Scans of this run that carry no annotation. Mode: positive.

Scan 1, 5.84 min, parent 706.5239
398.341 70
399.333 30
560.331 100
561.344 50
645.304 28
669.891 26
687.053 74
688.168 64
688.861 29
690.148 29

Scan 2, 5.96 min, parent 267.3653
102.102 7
120.120 6
131.173 7
149.063 18
190.038 100
191.122 16
216.991 5
239.011 13
247.877 7
249.169 10

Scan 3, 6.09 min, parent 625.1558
444.054 11
445.094 7
460.119 13
462.110 10
488.097 100
489.102 29
606.082 21
606.891 12
607.114 8
608.024 8

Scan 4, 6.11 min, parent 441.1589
212.038 18
287.084 100
288.099 17
369.089 20
383.099 15
395.092 20
421.209 34
422.055 24
423.208 50
424.145 45

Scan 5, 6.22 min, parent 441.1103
212.010 34
273.111 73
285.115 70
369.100 62
395.142 36
421.184 100
422.155 50
423.171 93
424.325 39
425.220 87

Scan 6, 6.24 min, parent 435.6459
235.116 40
375.032 36
377.976 39
390.075 46
392.943 49
399.156 52
416.130 39
417.086 61
418.071 100
418.994 41

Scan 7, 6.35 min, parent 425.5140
205.073 25
285.070 14
365.149 15
366.073 26
370.062 12
391.128 11
406.151 19
407.208 100
408.218 52
409.076 31

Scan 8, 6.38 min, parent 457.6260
276.065 45
340.060 21
344.159 20
387.149 26
396.171 23
421.148 22
438.104 55
439.110 100
440.120 69
441.187 53

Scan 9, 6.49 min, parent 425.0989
169.055 46
187.011 49
203.009 25
205.056 30
341.156 22
405.121 45
406.137 49
407.149 100
408.224 30
423.205 69

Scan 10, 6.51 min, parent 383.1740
219.155 17
308.126 18
335.992 20
346.160 33
352.086 17
355.055 19
364.149 55
365.198 100
366.146 24
381.198 21

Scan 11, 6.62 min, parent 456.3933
254.968 41
276.086 91
310.035 33
336.075 40
347.075 38
348.102 77
387.071 59
396.035 44
438.072 100
439.112 55

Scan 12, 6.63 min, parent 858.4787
318.088 15
348.120 16
417.999 73
438.112 100
439.132 31
456.124 48
457.108 25
620.120 54
638.078 58
840.263 37

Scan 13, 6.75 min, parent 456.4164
276.083 62
300.048 23
310.065 22
348.134 31
378.076 20
409.103 19
421.231 24
437.244 56
438.118 100
439.168 80

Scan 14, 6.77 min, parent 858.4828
438.149 51
455.815 51
638.094 68
813.058 54
838.164 100
838.979 82
839.257 65
840.024 87
840.324 61
841.166 69

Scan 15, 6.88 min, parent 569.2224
425.230 100
426.250 33
457.116 10
505.036 12
522.124 15
523.019 10
550.129 24
551.235 67
552.171 26
553.191 18

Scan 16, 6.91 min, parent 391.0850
271.042 99
331.172 65
337.198 41
348.126 73
353.094 44
355.211 53
371.115 74
372.139 46
373.094 100
374.214 74

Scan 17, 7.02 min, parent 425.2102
253.047 11
348.078 16
349.072 20
351.159 11
389.224 10
405.194 21
406.116 16
407.220 100
408.228 28
409.174 31

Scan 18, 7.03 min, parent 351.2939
147.128 18
157.101 17
161.108 34
175.116 32
185.187 20
231.130 18
241.163 61
259.192 83
277.208 100
333.219 55

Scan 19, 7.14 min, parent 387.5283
229.143 23
241.175 8
259.180 13
277.209 34
278.260 7
295.205 21
351.210 100
352.205 19
369.210 64
370.181 10

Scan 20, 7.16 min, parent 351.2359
147.153 19
151.130 19
157.089 26
161.155 35
175.181 22
231.179 29
241.187 55
259.169 85
277.192 100
333.229 27

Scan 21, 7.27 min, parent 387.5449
229.111 17
277.182 20
295.185 47
296.159 12
351.199 76
352.228 10
365.733 8
368.099 16
369.225 100
370.189 18

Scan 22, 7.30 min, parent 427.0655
315.180 10
350.141 28
366.175 10
379.221 11
389.241 32
391.163 21
407.237 100
408.220 47
409.194 54
410.154 18

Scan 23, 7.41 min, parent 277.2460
121.132 45
135.111 39
147.182 24
149.131 89
161.160 27
163.136 44
175.164 21
221.125 27
241.126 53
259.174 100

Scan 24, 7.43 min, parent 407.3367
333.203 33
345.214 52
348.109 38
351.207 41
352.247 26
363.247 100
364.270 25
369.240 67
370.301 29
389.227 63

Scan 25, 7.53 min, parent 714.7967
324.065 15
366.091 34
367.101 16
384.098 59
385.131 100
386.070 38
537.977 13
543.138 18
544.166 13
556.188 15

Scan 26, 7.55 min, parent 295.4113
139.153 5
151.163 5
153.172 5
165.095 7
179.162 7
241.230 8
249.183 5
259.214 13
277.211 100
278.207 18

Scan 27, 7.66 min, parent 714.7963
366.101 44
385.075 81
386.066 33
548.736 34
666.841 39
669.124 31
679.146 33
695.171 73
696.263 80
697.216 100

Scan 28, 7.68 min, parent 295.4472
121.139 11
123.093 7
239.172 8
249.106 8
259.225 11
276.163 10
277.172 100
278.058 7
278.248 7
279.162 8

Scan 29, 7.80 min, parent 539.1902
385.178 35
423.210 100
424.189 39
425.168 47
440.097 76
441.097 39
494.095 42
519.259 43
520.264 54
521.263 29

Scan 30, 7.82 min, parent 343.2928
240.221 100
241.062 40
243.000 44
244.954 77
265.088 37
321.065 48
324.188 73
324.925 33
325.169 69
326.111 39

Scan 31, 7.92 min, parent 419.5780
329.316 3
347.273 31
348.257 9
365.294 63
366.307 22
367.329 3
383.281 100
383.817 7
384.304 26
401.287 13

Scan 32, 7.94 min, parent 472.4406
256.002 18
289.976 14
344.071 100
419.208 21
435.243 14
436.159 20
437.180 46
453.268 24
454.162 38
455.250 18

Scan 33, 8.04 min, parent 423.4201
277.195 37
295.115 61
351.104 42
354.241 13
369.082 52
369.959 14
403.741 16
404.128 13
405.252 19
407.277 100

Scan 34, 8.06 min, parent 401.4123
129.117 11
183.111 14
201.049 100
202.062 11
255.100 5
311.076 24
329.062 39
329.931 6
383.159 30
384.087 5

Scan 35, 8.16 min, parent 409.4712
169.028 33
187.046 36
191.172 66
203.091 40
205.075 100
241.178 38
255.043 34
269.137 73
309.059 36
365.178 31

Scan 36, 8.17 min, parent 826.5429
260.053 9
321.978 14
418.036 100
419.025 9
440.126 9
441.101 20
442.131 6
620.169 7
622.118 58
623.177 14

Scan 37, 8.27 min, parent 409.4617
255.078 32
269.148 23
279.135 100
285.105 81
286.036 25
297.089 16
345.202 20
363.227 36
391.212 48
393.215 17

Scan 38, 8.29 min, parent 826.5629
394.178 62
409.225 55
418.030 95
440.148 100
441.155 92
486.202 66
487.228 60
489.238 54
622.122 93
806.318 47

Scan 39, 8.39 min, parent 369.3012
141.168 10
157.150 14
171.095 19
213.239 10
259.139 14
277.195 57
295.203 16
349.275 45
350.330 49
351.181 100

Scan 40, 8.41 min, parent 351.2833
147.138 28
159.064 20
160.967 14
161.142 13
177.052 14
241.198 42
259.166 100
277.224 22
314.198 13
333.177 37

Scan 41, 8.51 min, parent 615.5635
407.246 8
452.170 62
453.179 19
468.191 12
474.108 32
475.156 16
570.249 20
587.218 100
588.186 36
589.259 8

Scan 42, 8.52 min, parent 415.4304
119.108 100
127.046 10
133.084 27
151.096 6
247.009 9
259.066 5
277.040 12
279.033 8
295.074 55
397.195 17

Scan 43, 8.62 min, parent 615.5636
407.203 6
452.196 57
453.207 19
468.181 23
474.132 29
475.165 17
570.239 21
587.215 100
588.190 37
589.210 8

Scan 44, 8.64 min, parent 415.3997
119.105 100
127.081 9
133.062 28
247.130 11
277.036 16
295.111 47
379.253 11
396.280 8
397.261 81
398.180 15

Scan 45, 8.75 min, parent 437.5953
303.065 100
304.136 17
365.237 14
393.225 21
395.173 21
414.032 14
418.087 20
419.195 62
420.216 30
421.190 37

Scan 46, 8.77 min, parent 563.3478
312.041 9
465.167 12
491.112 20
492.166 15
519.184 100
520.151 30
521.237 15
544.194 23
545.124 17
546.374 9

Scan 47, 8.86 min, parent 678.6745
350.112 23
366.095 20
367.088 100
524.159 42
525.186 46
555.172 21
567.168 30
642.283 25
660.219 39
661.261 20

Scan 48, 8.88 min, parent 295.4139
123.140 7
157.085 13
161.134 8
175.138 6
179.136 5
231.191 4
241.187 6
259.112 14
277.170 100
278.180 16

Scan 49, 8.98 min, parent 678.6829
367.128 91
368.154 27
496.110 26
524.196 38
525.126 32
659.308 63
659.923 22
660.218 80
661.237 100
662.207 22

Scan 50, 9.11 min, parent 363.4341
177.074 10
179.075 20
207.087 10
208.039 14
221.115 36
235.094 51
236.118 100
237.072 40
277.160 31
303.157 23

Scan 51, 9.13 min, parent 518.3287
184.057 16
362.238 3
429.234 4
475.048 4
482.296 3
486.443 4
498.411 8
499.288 28
500.284 100
501.241 30

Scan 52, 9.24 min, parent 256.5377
100.082 24
168.048 34
186.928 62
187.120 63
197.115 42
215.771 70
233.803 51
237.038 32
238.258 53
239.076 100

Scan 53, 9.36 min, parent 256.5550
171.023 26
173.150 25
185.162 17
189.147 19
213.007 40
213.212 24
214.210 19
219.140 63
237.147 100
239.079 19

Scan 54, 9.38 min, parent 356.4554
140.118 47
183.116 80
184.157 47
243.143 32
261.189 69
278.243 26
279.186 64
296.271 100
297.292 33
338.246 31

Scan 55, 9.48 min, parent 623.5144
369.089 27
370.062 14
423.171 100
424.207 32
477.157 42
495.194 48
496.200 17
551.142 79
569.180 50
570.147 25

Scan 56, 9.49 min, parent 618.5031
201.108 5
401.225 9
499.308 4
529.115 13
530.102 5
583.204 3
599.137 3
601.194 100
602.176 36
603.188 5

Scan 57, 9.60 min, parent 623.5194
369.103 28
423.178 100
477.279 36
495.185 34
551.174 70
569.134 61
576.109 32
604.267 23
605.302 21
606.195 35

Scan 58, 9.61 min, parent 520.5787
184.061 21
184.980 2
419.929 1
444.214 1
500.799 1
502.275 100
503.304 28
504.156 2
504.441 2
511.270 1

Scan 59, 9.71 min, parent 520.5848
184.073 20
377.172 5
407.193 7
409.197 7
483.173 4
501.225 14
502.274 100
503.267 26
504.270 6
504.548 3

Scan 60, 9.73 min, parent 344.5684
102.125 45
120.125 100
121.095 5
244.969 5
282.188 4
298.316 5
299.275 2
300.328 79
301.340 13
316.058 2

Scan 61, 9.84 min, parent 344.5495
102.104 42
120.129 91
163.039 13
245.002 54
268.323 13
300.299 100
301.351 28
301.999 13
325.170 26
327.134 13

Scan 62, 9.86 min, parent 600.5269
201.095 7
401.172 7
455.350 7
564.344 11
565.476 13
580.449 8
581.384 15
582.413 100
583.415 69
584.341 23

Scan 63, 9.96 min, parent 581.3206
243.118 22
271.147 19
315.182 20
331.177 55
347.151 20
469.188 100
509.227 27
544.180 22
562.196 49
563.190 20

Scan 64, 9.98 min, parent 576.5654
235.096 3
255.158 4
277.203 10
278.328 2
303.224 2
447.253 7
448.215 3
557.398 2
559.288 100
560.280 27

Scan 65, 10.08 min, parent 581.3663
331.207 34
383.152 19
409.283 17
469.206 32
470.217 16
526.190 25
544.199 35
545.156 17
562.185 100
563.105 36

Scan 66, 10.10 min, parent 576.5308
255.114 4
277.180 10
447.232 15
455.285 8
512.285 4
557.117 7
557.296 7
558.369 5
559.261 100
560.280 41

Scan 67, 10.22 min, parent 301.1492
170.901 21
175.146 6
221.209 8
245.034 100
246.146 7
254.302 6
263.118 8
265.210 9
281.139 12
283.241 9

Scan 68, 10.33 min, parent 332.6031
189.094 4
240.266 100
241.269 18
253.159 8
271.221 17
272.219 5
313.050 3
313.259 3
314.331 2
315.222 2

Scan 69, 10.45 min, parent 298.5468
155.022 16
187.084 32
243.208 21
253.022 31
279.101 100
279.928 71

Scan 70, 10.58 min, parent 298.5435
171.111 10
183.122 64
186.772 7
251.092 6
252.053 7
261.117 7
277.304 10
279.165 100
280.303 7
281.960 6

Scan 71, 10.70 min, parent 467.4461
179.061 23
221.105 27
235.111 41
236.124 100
237.129 25
279.106 12
303.174 10
335.127 24
349.151 35
363.169 10

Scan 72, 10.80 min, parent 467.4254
179.044 44
221.087 16
235.132 50
236.132 100
237.094 16
279.125 20
283.123 10
303.188 10
321.067 18
349.147 12

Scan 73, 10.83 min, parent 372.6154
177.153 4
325.041 5
326.045 4
327.261 7
328.395 11
329.380 4
335.260 4
353.261 100
354.290 23
355.173 6

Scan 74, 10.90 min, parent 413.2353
145.069 31
157.132 36
253.135 31
269.119 65
271.109 52
353.200 49
393.173 62
394.256 69
395.298 100
397.269 33

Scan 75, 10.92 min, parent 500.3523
308.075 46
321.177 65
322.153 18
339.185 43
419.206 100
420.199 31
421.188 38
468.142 60
482.219 64
483.178 24

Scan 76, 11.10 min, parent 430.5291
261.130 2
309.202 2
310.304 1
311.293 100
312.303 21
313.256 2
411.248 2
411.501 1
412.258 4
413.263 2

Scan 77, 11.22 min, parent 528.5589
255.095 9
273.192 8
327.193 11
329.064 8
382.325 10
429.150 24
509.298 49
510.360 100
511.344 52
512.243 18

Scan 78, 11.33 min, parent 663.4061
481.194 38
543.340 100
544.341 47
551.308 28
607.351 45
608.256 16
618.410 15
644.225 13
645.331 27
661.410 14

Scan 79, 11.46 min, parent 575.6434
393.222 16
405.191 10
463.181 100
464.221 53
465.184 24
476.152 15
495.350 9
532.366 34
556.379 15
559.104 10

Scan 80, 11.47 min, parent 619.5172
437.206 99
438.228 53
499.326 100
500.298 49
539.250 49
583.149 35
601.216 59
602.247 89
603.304 67
608.993 36

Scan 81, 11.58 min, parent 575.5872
332.115 29
393.161 20
455.339 30
463.183 100
464.161 24
465.282 23
477.167 97
478.158 29
556.333 25
559.249 38

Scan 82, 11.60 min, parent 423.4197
137.076 7
177.137 7
179.097 10
221.139 16
235.119 45
236.109 100
237.105 20
335.084 6
349.150 21
363.160 24

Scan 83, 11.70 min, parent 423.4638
179.028 14
221.115 16
235.120 33
236.088 100
237.077 15
335.089 12
363.149 18
377.240 8
382.140 19
407.255 7

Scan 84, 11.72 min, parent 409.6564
213.101 9
225.105 10
249.172 6
267.119 100
268.147 43
269.153 11
334.122 14
335.110 12
378.173 11
391.242 17

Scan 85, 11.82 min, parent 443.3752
189.202 17
226.220 22
362.100 16
407.284 30
423.345 23
424.148 33
424.363 20
425.321 100
426.284 60
427.282 23

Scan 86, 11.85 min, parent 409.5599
267.131 91
268.163 47
283.109 32
334.172 35
335.171 23
349.220 40
363.287 24
390.350 27
391.212 100
391.446 24

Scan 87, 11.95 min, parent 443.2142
186.167 100
187.130 15
282.272 10
300.316 26
301.361 5
405.252 4
423.329 15
424.452 21
425.307 15
427.253 13

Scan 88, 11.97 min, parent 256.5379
109.077 25
145.133 26
157.195 38
171.788 22
172.073 41
199.169 23
219.212 20
233.810 23
237.271 100
239.151 21

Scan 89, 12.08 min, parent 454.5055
172.021 8
241.187 9
253.197 5
265.171 11
283.153 8
418.220 14
419.215 5
436.222 100
437.226 31
438.221 8

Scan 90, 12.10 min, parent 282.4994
111.143 7
135.159 14
149.141 15
163.156 12
177.173 11
191.176 9
247.220 100
248.232 16
265.229 83
266.241 14

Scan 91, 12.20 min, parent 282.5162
121.147 8
135.168 11
149.157 18
163.167 12
177.138 10
191.169 11
247.222 100
248.215 14
265.203 90
266.229 10

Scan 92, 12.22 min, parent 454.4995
172.089 4
239.172 4
241.139 8
265.168 19
266.204 6
418.217 7
435.373 5
436.216 100
437.233 28
438.230 3

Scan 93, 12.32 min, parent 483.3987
308.055 54
339.202 40
355.201 78
373.141 59
407.164 91
409.042 92
409.402 48
439.251 92
453.321 89
465.331 100

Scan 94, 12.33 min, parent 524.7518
313.234 53
314.220 25
327.156 24
330.966 7
359.205 100
359.675 40
360.177 34
360.680 21
413.158 9
507.218 9

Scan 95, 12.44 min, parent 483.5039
256.308 63
283.096 40
355.226 27
407.146 30
408.266 28
436.332 100
464.284 43
465.312 94
466.332 54
467.290 28

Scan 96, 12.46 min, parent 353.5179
280.991 31
285.138 49
293.116 39
294.365 34
332.054 32
332.257 41
334.120 100
335.145 75
335.316 65
340.148 77

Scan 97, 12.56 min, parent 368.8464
146.084 38
158.996 25
233.278 28
251.084 25
283.178 28
324.346 100
325.336 65
333.053 25
350.345 53
351.275 38

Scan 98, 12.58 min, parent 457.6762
212.203 16
270.120 17
298.154 13
366.445 91
397.332 24
413.265 12
438.326 100
438.519 17
439.297 38
440.412 21

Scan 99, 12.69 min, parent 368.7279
159.172 29
193.140 33
213.268 25
241.123 23
287.271 22
324.314 100
325.963 22
327.091 49
327.867 22
349.241 27

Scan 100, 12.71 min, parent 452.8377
151.100 3
265.182 3
310.383 12
311.213 3
312.361 100
313.365 21
418.216 3
433.304 3
435.294 5
436.167 18

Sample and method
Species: Fungi
Instrument: amaZon X
Preparation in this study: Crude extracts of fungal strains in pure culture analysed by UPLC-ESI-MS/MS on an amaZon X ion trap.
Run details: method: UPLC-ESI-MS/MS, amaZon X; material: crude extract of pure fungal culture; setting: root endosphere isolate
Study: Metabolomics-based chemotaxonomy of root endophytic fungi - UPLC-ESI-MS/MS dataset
